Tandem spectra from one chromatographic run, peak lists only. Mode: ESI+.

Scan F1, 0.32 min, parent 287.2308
| m/z | rel. int. |
|---|---|
| 55.0547 | 51 |
| 83.0837 | 122 |
| 88.1085 | 37 |
| 100.1080 | 999 |
| 166.9549 | 24 |
| 203.1290 | 46 |
| 215.1192 | 22 |
| 227.0795 | 21 |
| 245.1396 | 39 |
| 252.1539 | 30 |
| 259.1479 | 26 |
| 269.1060 | 24 |
| 269.1380 | 23 |
| 270.0952 | 26 |
| 270.1302 | 26 |
| 270.1668 | 235 |
| 270.1975 | 28 |

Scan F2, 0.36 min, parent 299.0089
| m/z | rel. int. |
|---|---|
| 135.0028 | 999 |
| 186.9967 | 25 |
| 217.0070 | 70 |
| 217.0818 | 107 |
| 299.0092 | 533 |

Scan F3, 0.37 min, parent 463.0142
| m/z | rel. int. |
|---|---|
| 104.9934 | 23 |
| 135.0029 | 568 |
| 186.9948 | 35 |
| 217.0062 | 59 |
| 217.0800 | 110 |
| 268.9977 | 31 |
| 299.0086 | 999 |
| 299.0826 | 24 |
| 299.1206 | 29 |
| 381.0852 | 93 |
| 463.0133 | 514 |

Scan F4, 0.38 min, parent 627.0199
| m/z | rel. int. |
|---|---|
| 104.9918 | 22 |
| 135.0027 | 283 |
| 186.9968 | 81 |
| 217.0092 | 60 |
| 217.0810 | 58 |
| 268.9971 | 165 |
| 284.9783 | 29 |
| 299.0094 | 999 |
| 299.0682 | 20 |
| 320.9321 | 25 |
| 351.0005 | 23 |
| 381.0153 | 31 |
| 381.0876 | 102 |
| 433.0128 | 109 |
| 463.0154 | 511 |
| 463.0898 | 28 |
| 484.9896 | 42 |
| 545.0164 | 451 |
| 545.0869 | 40 |
| 545.1146 | 23 |
| 566.9576 | 50 |
| 567.1400 | 27 |
| 627.0216 | 816 |

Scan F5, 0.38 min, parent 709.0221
| m/z | rel. int. |
|---|---|
| 135.0033 | 117 |
| 186.9929 | 37 |
| 217.0063 | 52 |
| 268.9990 | 181 |
| 299.0085 | 609 |
| 299.0870 | 45 |
| 380.9986 | 23 |
| 381.0201 | 35 |
| 402.9991 | 36 |
| 433.0082 | 99 |
| 463.0147 | 416 |
| 484.9375 | 75 |
| 484.9694 | 26 |
| 485.0082 | 42 |
| 515.0013 | 32 |
| 515.0344 | 30 |
| 545.0135 | 602 |
| 545.0859 | 88 |
| 545.1376 | 50 |
| 566.9898 | 28 |
| 588.8878 | 43 |
| 627.0187 | 65 |
| 627.0835 | 30 |
| 648.9226 | 24 |
| 649.0022 | 66 |
| 649.1275 | 42 |
| 649.2545 | 30 |
| 709.0197 | 999 |

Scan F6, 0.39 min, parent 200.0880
| m/z | rel. int. |
|---|---|
| 54.9864 | 76 |
| 71.9482 | 33 |
| 98.9719 | 999 |
| 139.9969 | 200 |
| 140.0655 | 80 |
| 140.0950 | 36 |
| 156.0699 | 23 |
| 158.1117 | 78 |
| 158.9900 | 23 |
| 159.0271 | 137 |
| 165.0860 | 39 |
| 182.1072 | 50 |
| 182.1254 | 50 |
| 183.0934 | 67 |

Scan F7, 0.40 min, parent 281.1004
| m/z | rel. int. |
|---|---|
| 81.0714 | 61 |
| 84.0818 | 43 |
| 95.0856 | 36 |
| 123.1172 | 470 |
| 137.1344 | 23 |
| 142.0862 | 81 |
| 162.1262 | 27 |
| 178.0631 | 25 |
| 180.1361 | 31 |
| 191.0636 | 24 |
| 199.0759 | 25 |
| 199.1292 | 42 |
| 208.1326 | 999 |
| 221.0776 | 61 |
| 221.1361 | 22 |
| 235.0529 | 23 |
| 263.1075 | 28 |
| 264.1927 | 36 |
| 281.1017 | 513 |

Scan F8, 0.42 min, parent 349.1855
| m/z | rel. int. |
|---|---|
| 93.0723 | 16 |
| 104.9923 | 18 |
| 185.1152 | 23 |
| 188.9352 | 14 |
| 206.9446 | 24 |
| 260.2001 | 11 |
| 266.9788 | 75 |
| 267.0602 | 45 |
| 267.1233 | 44 |
| 267.1515 | 63 |
| 270.9165 | 17 |
| 278.2243 | 32 |
| 286.9659 | 13 |
| 289.1073 | 11 |
| 289.1357 | 35 |
| 289.1478 | 62 |
| 289.1701 | 23 |
| 293.1888 | 23 |
| 295.2360 | 22 |
| 296.2327 | 125 |
| 303.0990 | 12 |
| 314.2356 | 18 |
| 331.1474 | 20 |
| 331.2088 | 12 |
| 332.0049 | 15 |
| 332.2083 | 42 |
| 332.2527 | 112 |
| 349.1846 | 999 |

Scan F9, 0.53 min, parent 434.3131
| m/z | rel. int. |
|---|---|
| 59.0632 | 113 |
| 105.0689 | 9 |
| 106.0749 | 6 |
| 107.0851 | 6 |
| 119.0862 | 52 |
| 120.0896 | 32 |
| 121.0931 | 11 |
| 135.0799 | 23 |
| 136.0841 | 11 |
| 137.0840 | 8 |
| 269.1279 | 6 |
| 282.1445 | 6 |
| 283.1437 | 8 |
| 376.2608 | 23 |
| 388.1883 | 10 |
| 389.1869 | 37 |
| 416.2127 | 7 |
| 417.2149 | 208 |
| 434.3123 | 999 |

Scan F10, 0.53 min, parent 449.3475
| m/z | rel. int. |
|---|---|
| 73.8764 | 6 |
| 74.0987 | 139 |
| 133.0631 | 5 |
| 134.0653 | 5 |
| 209.1250 | 6 |
| 302.1859 | 8 |
| 375.0645 | 6 |
| 376.2609 | 154 |
| 414.1936 | 7 |
| 432.2008 | 12 |
| 432.2160 | 8 |
| 449.3484 | 999 |

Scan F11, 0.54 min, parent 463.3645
| m/z | rel. int. |
|---|---|
| 88.1138 | 764 |
| 376.2599 | 166 |
| 463.3635 | 999 |

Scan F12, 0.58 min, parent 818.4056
| m/z | rel. int. |
|---|---|
| 119.0854 | 101 |
| 135.0818 | 31 |
| 281.1388 | 46 |
| 387.1813 | 276 |
| 404.2085 | 153 |
| 415.2122 | 999 |
| 432.2396 | 478 |
| 818.4120 | 361 |

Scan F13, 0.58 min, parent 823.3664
| m/z | rel. int. |
|---|---|
| 409.1627 | 303 |
| 437.1935 | 999 |
| 823.3660 | 342 |

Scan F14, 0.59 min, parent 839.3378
| m/z | rel. int. |
|---|---|
| 88.1132 | 33 |
| 425.1380 | 50 |
| 453.1682 | 177 |
| 463.3653 | 903 |
| 464.3687 | 999 |
| 839.3431 | 43 |

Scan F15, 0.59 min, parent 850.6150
| m/z | rel. int. |
|---|---|
| 376.2599 | 139 |
| 475.3648 | 999 |
| 790.4644 | 21 |
| 850.6147 | 122 |

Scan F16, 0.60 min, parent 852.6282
| m/z | rel. int. |
|---|---|
| 102.1289 | 34 |
| 437.1934 | 118 |
| 438.1961 | 118 |
| 476.3666 | 43 |
| 477.3798 | 999 |
| 852.6301 | 137 |

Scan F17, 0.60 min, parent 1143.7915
| m/z | rel. int. |
|---|---|
| 376.2602 | 613 |
| 393.2872 | 978 |
| 751.5111 | 318 |
| 768.5389 | 999 |
| 1143.7909 | 361 |

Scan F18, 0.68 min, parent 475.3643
| m/z | rel. int. |
|---|---|
| 59.0635 | 27 |
| 100.1127 | 77 |
| 293.1877 | 18 |
| 302.1880 | 24 |
| 376.2599 | 750 |
| 415.2143 | 15 |
| 416.2165 | 34 |
| 475.3646 | 999 |

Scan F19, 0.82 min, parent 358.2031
| m/z | rel. int. |
|---|---|
| 88.1136 | 75 |
| 98.9747 | 21 |
| 152.0621 | 37 |
| 165.0683 | 20 |
| 219.0535 | 20 |
| 228.0933 | 34 |
| 229.0455 | 57 |
| 247.0495 | 28 |
| 256.9640 | 325 |
| 267.0770 | 22 |
| 295.1871 | 24 |
| 297.9897 | 29 |
| 312.2105 | 53 |
| 313.1397 | 25 |
| 316.9915 | 22 |
| 323.2592 | 41 |
| 341.0933 | 999 |
| 358.2075 | 109 |

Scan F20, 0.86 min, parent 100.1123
| m/z | rel. int. |
|---|---|
| 53.0425 | 57 |
| 54.8915 | 25 |
| 55.0572 | 999 |
| 83.0870 | 759 |
| 100.1147 | 832 |

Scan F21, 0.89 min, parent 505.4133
| m/z | rel. int. |
|---|---|
| 59.0640 | 18 |
| 88.1140 | 155 |
| 105.0710 | 24 |
| 134.0875 | 6 |
| 184.0697 | 16 |
| 229.1505 | 8 |
| 285.1715 | 9 |
| 365.1501 | 8 |
| 367.1927 | 20 |
| 385.1711 | 17 |
| 406.2309 | 12 |
| 407.3401 | 11 |
| 408.3383 | 79 |
| 418.3108 | 28 |
| 418.3204 | 13 |
| 422.2266 | 5 |
| 425.3681 | 62 |
| 445.1213 | 11 |
| 445.2001 | 37 |
| 470.3361 | 20 |
| 487.2504 | 6 |
| 505.4098 | 999 |

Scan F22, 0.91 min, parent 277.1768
| m/z | rel. int. |
|---|---|
| 98.9757 | 954 |
| 129.0733 | 101 |
| 147.1206 | 65 |
| 149.0227 | 109 |
| 157.0160 | 999 |
| 158.9989 | 157 |
| 159.0313 | 67 |
| 161.0883 | 23 |
| 193.0722 | 248 |
| 199.0323 | 101 |
| 202.0805 | 51 |
| 216.9531 | 105 |
| 217.0399 | 244 |
| 217.0774 | 79 |
| 217.1243 | 315 |
| 217.1641 | 26 |
| 221.1184 | 392 |
| 235.1233 | 82 |
| 235.1645 | 164 |
| 235.1754 | 164 |
| 258.9619 | 86 |
| 259.1221 | 115 |
| 277.1762 | 895 |

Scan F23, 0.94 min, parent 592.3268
| m/z | rel. int. |
|---|---|
| 88.1137 | 139 |
| 89.0614 | 21 |
| 133.0848 | 15 |
| 230.2491 | 296 |
| 230.2701 | 9 |
| 313.2600 | 10 |
| 384.1423 | 23 |
| 451.3005 | 63 |
| 495.3917 | 76 |
| 495.4759 | 26 |
| 505.2276 | 23 |
| 512.4171 | 196 |
| 512.4420 | 20 |
| 533.1925 | 27 |
| 534.2229 | 14 |
| 574.2973 | 21 |
| 592.3251 | 999 |

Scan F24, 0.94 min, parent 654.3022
| m/z | rel. int. |
|---|---|
| 159.0670 | 49 |
| 184.0749 | 61 |
| 469.2963 | 873 |
| 513.3039 | 22 |
| 636.2784 | 57 |
| 654.3099 | 999 |

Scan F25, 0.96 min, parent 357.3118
| m/z | rel. int. |
|---|---|
| 59.0631 | 593 |
| 83.0838 | 36 |
| 88.1113 | 137 |
| 88.1204 | 61 |
| 89.1161 | 38 |
| 102.1241 | 30 |
| 123.0836 | 44 |
| 147.1189 | 12 |
| 176.1463 | 79 |
| 176.9507 | 40 |
| 228.1398 | 120 |
| 237.0130 | 31 |
| 252.9587 | 32 |
| 256.9713 | 48 |
| 296.9577 | 120 |
| 322.2400 | 18 |
| 338.9710 | 183 |
| 339.2686 | 73 |
| 340.2325 | 55 |
| 340.2442 | 55 |
| 340.3470 | 55 |
| 357.3108 | 999 |

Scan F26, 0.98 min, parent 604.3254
| m/z | rel. int. |
|---|---|
| 83.0886 | 13 |
| 100.1123 | 50 |
| 105.0725 | 24 |
| 119.0846 | 39 |
| 230.2482 | 19 |
| 385.1703 | 16 |
| 391.0783 | 22 |
| 413.3008 | 11 |
| 463.2945 | 12 |
| 469.0956 | 30 |
| 469.1232 | 99 |
| 505.2281 | 50 |
| 509.1454 | 78 |
| 587.1957 | 543 |
| 604.3261 | 999 |

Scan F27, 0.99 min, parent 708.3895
| m/z | rel. int. |
|---|---|
| 177.1075 | 7 |
| 184.0739 | 159 |
| 209.1161 | 6 |
| 233.1955 | 7 |
| 277.2151 | 24 |
| 321.2324 | 9 |
| 339.2868 | 6 |
| 523.3358 | 51 |
| 523.3576 | 6 |
| 549.3223 | 21 |
| 550.3173 | 16 |
| 567.3349 | 6 |
| 568.3076 | 8 |
| 568.3487 | 7 |
| 647.4211 | 9 |
| 650.3855 | 7 |
| 690.3646 | 124 |
| 690.4037 | 11 |
| 691.3138 | 22 |
| 691.4365 | 22 |
| 691.4635 | 45 |
| 708.3814 | 999 |

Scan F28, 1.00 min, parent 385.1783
| m/z | rel. int. |
|---|---|
| 59.0621 | 74 |
| 59.0722 | 33 |
| 111.0478 | 22 |
| 248.3137 | 34 |
| 249.0868 | 999 |
| 250.0978 | 42 |
| 256.1216 | 102 |
| 265.0763 | 35 |
| 280.9710 | 71 |
| 325.0481 | 29 |
| 325.2149 | 209 |
| 367.3336 | 77 |
| 368.1855 | 31 |
| 385.1821 | 482 |

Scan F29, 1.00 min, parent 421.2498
| m/z | rel. int. |
|---|---|
| 59.0634 | 383 |
| 88.1115 | 29 |
| 88.1201 | 15 |
| 119.0844 | 35 |
| 149.0565 | 48 |
| 198.9494 | 22 |
| 209.1289 | 15 |
| 227.1108 | 36 |
| 256.9531 | 25 |
| 256.9923 | 101 |
| 257.0056 | 147 |
| 285.1589 | 162 |
| 286.1633 | 71 |
| 293.1830 | 41 |
| 300.9328 | 37 |
| 301.0013 | 18 |
| 301.0369 | 27 |
| 302.1926 | 82 |
| 313.0122 | 37 |
| 338.9710 | 150 |
| 348.2611 | 30 |
| 361.1730 | 70 |
| 361.2589 | 40 |
| 362.2736 | 40 |
| 376.2574 | 577 |
| 376.2886 | 31 |
| 404.2325 | 48 |
| 421.2503 | 999 |

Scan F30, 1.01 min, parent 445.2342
| m/z | rel. int. |
|---|---|
| 59.0629 | 202 |
| 73.0461 | 9 |
| 100.1100 | 16 |
| 119.0851 | 18 |
| 184.0736 | 29 |
| 189.0336 | 15 |
| 230.2424 | 49 |
| 296.9983 | 28 |
| 315.1822 | 28 |
| 316.1855 | 67 |
| 333.1054 | 29 |
| 341.0151 | 20 |
| 385.0039 | 31 |
| 400.2451 | 32 |
| 428.3127 | 100 |
| 445.2365 | 999 |

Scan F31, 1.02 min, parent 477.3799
| m/z | rel. int. |
|---|---|
| 59.0619 | 6 |
| 102.1291 | 239 |
| 376.2535 | 17 |
| 417.2266 | 8 |
| 477.3796 | 999 |

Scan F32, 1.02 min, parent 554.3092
| m/z | rel. int. |
|---|---|
| 88.1122 | 39 |
| 142.0232 | 68 |
| 175.0555 | 32 |
| 175.0643 | 31 |
| 230.2443 | 96 |
| 257.2495 | 29 |
| 313.2620 | 85 |
| 313.2735 | 74 |
| 402.1066 | 24 |
| 413.2889 | 999 |

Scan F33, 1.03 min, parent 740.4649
| m/z | rel. int. |
|---|---|
| 184.0710 | 43 |
| 230.2470 | 915 |
| 230.2709 | 44 |
| 555.3517 | 120 |
| 555.3707 | 50 |
| 563.3303 | 38 |
| 563.3655 | 50 |
| 662.3016 | 27 |
| 680.3301 | 124 |
| 680.3681 | 69 |
| 686.3483 | 42 |
| 704.4038 | 84 |
| 722.3662 | 142 |
| 723.4176 | 43 |
| 740.4616 | 999 |

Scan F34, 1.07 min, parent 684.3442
| m/z | rel. int. |
|---|---|
| 100.1101 | 22 |
| 171.1134 | 24 |
| 184.0757 | 49 |
| 341.0177 | 79 |
| 355.0610 | 45 |
| 387.2886 | 186 |
| 429.0840 | 73 |
| 499.3321 | 48 |
| 499.3524 | 44 |
| 507.3080 | 999 |
| 508.3087 | 38 |
| 569.4085 | 22 |
| 648.3289 | 834 |
| 649.3337 | 108 |
| 666.3107 | 54 |
| 666.3292 | 67 |
| 666.3605 | 36 |
| 666.3810 | 118 |

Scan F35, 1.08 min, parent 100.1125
| m/z | rel. int. |
|---|---|
| 53.0416 | 29 |
| 55.0574 | 999 |
| 58.0661 | 21 |
| 83.0875 | 784 |
| 100.1147 | 850 |

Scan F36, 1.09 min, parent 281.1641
| m/z | rel. int. |
|---|---|
| 57.0738 | 76 |
| 84.0820 | 60 |
| 98.9756 | 83 |
| 100.9719 | 58 |
| 100.9870 | 22 |
| 109.1035 | 21 |
| 121.0321 | 69 |
| 122.0313 | 39 |
| 122.0430 | 37 |
| 123.0366 | 77 |
| 127.0858 | 75 |
| 137.1328 | 21 |
| 149.0229 | 512 |
| 150.0264 | 860 |
| 151.0296 | 999 |
| 155.0474 | 22 |
| 158.9985 | 34 |
| 160.9944 | 59 |
| 169.0444 | 35 |
| 179.0060 | 24 |
| 198.0841 | 28 |
| 198.1248 | 88 |
| 203.0548 | 57 |
| 206.0797 | 45 |
| 207.0903 | 160 |
| 239.1515 | 92 |
| 263.2406 | 28 |
| 281.1626 | 354 |

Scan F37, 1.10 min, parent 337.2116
| m/z | rel. int. |
|---|---|
| 58.8876 | 22 |
| 59.0633 | 853 |
| 59.0853 | 27 |
| 84.0846 | 24 |
| 141.0977 | 21 |
| 166.0897 | 38 |
| 213.0088 | 34 |
| 216.9512 | 55 |
| 236.1361 | 18 |
| 254.1440 | 51 |
| 254.1624 | 28 |
| 276.8835 | 20 |
| 277.1606 | 20 |
| 319.1819 | 68 |
| 319.2581 | 84 |
| 320.2141 | 68 |
| 337.2105 | 999 |

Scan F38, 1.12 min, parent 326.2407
| m/z | rel. int. |
|---|---|
| 59.0510 | 107 |
| 87.0512 | 65 |
| 88.1141 | 999 |
| 100.1146 | 35 |
| 102.1307 | 246 |
| 119.0832 | 152 |
| 141.1021 | 165 |
| 155.0257 | 43 |
| 167.1146 | 135 |
| 175.1644 | 138 |
| 209.1710 | 76 |
| 239.1728 | 54 |
| 243.1686 | 163 |
| 266.2054 | 57 |
| 273.2158 | 115 |
| 284.1206 | 176 |
| 285.1743 | 353 |
| 308.2221 | 550 |
| 308.2494 | 245 |
| 309.1961 | 367 |
| 309.2265 | 726 |

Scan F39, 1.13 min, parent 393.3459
| m/z | rel. int. |
|---|---|
| 209.1291 | 24 |
| 292.2042 | 23 |
| 293.1870 | 25 |
| 302.1869 | 47 |
| 320.2616 | 49 |
| 376.2601 | 999 |
| 393.3480 | 258 |

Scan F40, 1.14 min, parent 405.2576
| m/z | rel. int. |
|---|---|
| 59.0627 | 146 |
| 88.1138 | 20 |
| 102.1300 | 7 |
| 105.0721 | 22 |
| 105.0887 | 54 |
| 119.0863 | 31 |
| 121.0667 | 23 |
| 123.1136 | 16 |
| 256.9707 | 79 |
| 259.0247 | 23 |
| 284.9551 | 47 |
| 286.1571 | 48 |
| 314.2716 | 37 |
| 322.1342 | 38 |
| 325.2742 | 63 |
| 332.2645 | 38 |
| 345.1636 | 39 |
| 345.1866 | 26 |
| 345.2049 | 91 |
| 345.2188 | 20 |
| 387.2846 | 14 |
| 388.1720 | 166 |
| 388.1819 | 28 |
| 388.1948 | 42 |
| 405.2586 | 999 |

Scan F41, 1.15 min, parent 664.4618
| m/z | rel. int. |
|---|---|
| 88.1138 | 9 |
| 89.0643 | 29 |
| 120.9682 | 15 |
| 133.0878 | 31 |
| 182.0842 | 18 |
| 184.0771 | 55 |
| 193.0901 | 9 |
| 233.1852 | 10 |
| 233.1981 | 36 |
| 274.2766 | 56 |
| 274.2987 | 22 |
| 277.2124 | 62 |
| 313.2847 | 48 |
| 403.2178 | 14 |
| 479.3295 | 52 |
| 493.2307 | 22 |
| 523.3038 | 177 |
| 523.3384 | 62 |
| 581.2073 | 33 |
| 584.4585 | 69 |
| 646.3239 | 171 |
| 646.3681 | 13 |
| 647.3214 | 116 |
| 647.3542 | 17 |
| 647.3990 | 26 |
| 647.4420 | 129 |
| 647.4763 | 9 |
| 664.4592 | 999 |

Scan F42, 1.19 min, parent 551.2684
| m/z | rel. int. |
|---|---|
| 59.0634 | 74 |
| 119.0855 | 26 |
| 120.0917 | 14 |
| 399.1866 | 11 |
| 400.1865 | 17 |
| 413.3214 | 57 |
| 468.9636 | 5 |
| 478.3260 | 5 |
| 491.1425 | 7 |
| 493.3094 | 9 |
| 508.2407 | 12 |
| 534.2523 | 123 |
| 551.2667 | 999 |

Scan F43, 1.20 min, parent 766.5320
| m/z | rel. int. |
|---|---|
| 133.0855 | 12 |
| 177.1103 | 12 |
| 184.0737 | 29 |
| 274.2731 | 40 |
| 291.2327 | 20 |
| 335.2541 | 7 |
| 581.3826 | 22 |
| 690.3538 | 6 |
| 705.4594 | 6 |
| 706.2463 | 10 |
| 708.3769 | 17 |
| 708.4037 | 9 |
| 730.3997 | 49 |
| 748.3971 | 15 |
| 749.5013 | 107 |
| 766.5273 | 999 |

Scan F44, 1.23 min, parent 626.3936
| m/z | rel. int. |
|---|---|
| 184.0725 | 244 |
| 485.2854 | 22 |
| 503.1876 | 230 |
| 504.1827 | 39 |
| 505.2021 | 75 |
| 527.3019 | 28 |
| 564.2448 | 117 |
| 565.2449 | 24 |
| 566.2443 | 29 |
| 568.3393 | 999 |
| 608.3424 | 35 |

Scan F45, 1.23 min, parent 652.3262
| m/z | rel. int. |
|---|---|
| 184.0735 | 980 |
| 511.3044 | 999 |
| 592.2302 | 93 |
| 635.3769 | 40 |
| 650.2822 | 60 |

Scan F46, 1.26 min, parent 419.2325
| m/z | rel. int. |
|---|---|
| 59.0627 | 175 |
| 59.0909 | 5 |
| 88.1105 | 9 |
| 88.1171 | 12 |
| 89.1162 | 25 |
| 123.1164 | 26 |
| 149.0239 | 109 |
| 167.0346 | 13 |
| 197.0740 | 19 |
| 239.1300 | 21 |
| 298.9417 | 92 |
| 419.2314 | 999 |

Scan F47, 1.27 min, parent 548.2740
| m/z | rel. int. |
|---|---|
| 117.0687 | 7 |
| 120.9648 | 15 |
| 133.0970 | 10 |
| 164.0078 | 24 |
| 184.0715 | 24 |
| 313.2362 | 14 |
| 385.2786 | 74 |
| 401.2232 | 13 |
| 407.2568 | 134 |
| 413.0999 | 30 |
| 487.2179 | 39 |
| 487.2403 | 7 |
| 505.2309 | 312 |
| 531.1879 | 78 |
| 531.2452 | 20 |
| 531.3762 | 36 |
| 548.2703 | 999 |

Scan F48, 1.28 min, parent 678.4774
| m/z | rel. int. |
|---|---|
| 89.0607 | 6 |
| 133.0864 | 29 |
| 165.0947 | 5 |
| 177.1124 | 13 |
| 184.0728 | 111 |
| 209.1201 | 7 |
| 221.1367 | 8 |
| 235.1335 | 5 |
| 247.2040 | 23 |
| 265.1608 | 8 |
| 291.2328 | 39 |
| 335.2545 | 9 |
| 353.2284 | 5 |
| 379.2840 | 7 |
| 535.3118 | 34 |
| 537.3265 | 9 |
| 617.4231 | 11 |
| 660.3546 | 12 |
| 661.4478 | 157 |
| 676.3242 | 6 |
| 678.4747 | 999 |

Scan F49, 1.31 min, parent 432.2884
| m/z | rel. int. |
|---|---|
| 59.0623 | 19 |
| 88.0773 | 51 |
| 88.1134 | 627 |
| 100.1132 | 48 |
| 102.1265 | 33 |
| 105.0711 | 53 |
| 107.0834 | 21 |
| 119.0848 | 162 |
| 121.0671 | 19 |
| 133.0798 | 19 |
| 135.0771 | 33 |
| 135.1007 | 14 |
| 147.0637 | 20 |
| 163.1500 | 16 |
| 267.1198 | 14 |
| 281.1450 | 27 |
| 355.2079 | 23 |
| 371.9116 | 13 |
| 371.9300 | 24 |
| 387.1790 | 75 |
| 397.3332 | 73 |
| 414.3900 | 33 |
| 415.2122 | 555 |
| 415.2677 | 39 |
| 415.3295 | 50 |
| 432.2878 | 999 |

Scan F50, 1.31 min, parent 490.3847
| m/z | rel. int. |
|---|---|
| 83.0870 | 34 |
| 88.1136 | 264 |
| 88.1248 | 47 |
| 100.1135 | 999 |
| 184.0703 | 101 |
| 184.0825 | 50 |
| 238.1580 | 38 |
| 327.2565 | 22 |
| 329.2019 | 90 |
| 389.2385 | 98 |
| 391.2907 | 98 |
| 391.3367 | 25 |
| 391.3534 | 82 |
| 393.3493 | 205 |
| 407.1898 | 42 |
| 407.2041 | 50 |
| 407.2283 | 25 |
| 407.2852 | 25 |
| 427.3621 | 231 |
| 437.2305 | 104 |
| 455.3493 | 53 |
| 473.2861 | 189 |

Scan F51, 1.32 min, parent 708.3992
| m/z | rel. int. |
|---|---|
| 184.0731 | 143 |
| 313.2704 | 6 |
| 341.3055 | 9 |
| 523.3313 | 7 |
| 523.3599 | 7 |
| 549.3143 | 10 |
| 549.3489 | 32 |
| 567.3365 | 11 |
| 567.3653 | 12 |
| 628.4664 | 11 |
| 628.5095 | 19 |
| 648.2165 | 10 |
| 648.2758 | 15 |
| 648.3363 | 8 |
| 650.3365 | 6 |
| 672.3644 | 5 |
| 690.3717 | 106 |
| 690.4100 | 29 |
| 708.3984 | 999 |

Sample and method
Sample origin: Mus musculus
Study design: Lipidomics of plasma, kidney, sciatic nerve and retina from control (db/m) and diabetic (db/db) mice. The study compares diabetic with control animals within each tissue to look at microvascular complications.
Sample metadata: material: retina; genotype: db/db; health: diabetic; enos background: +/+
Study: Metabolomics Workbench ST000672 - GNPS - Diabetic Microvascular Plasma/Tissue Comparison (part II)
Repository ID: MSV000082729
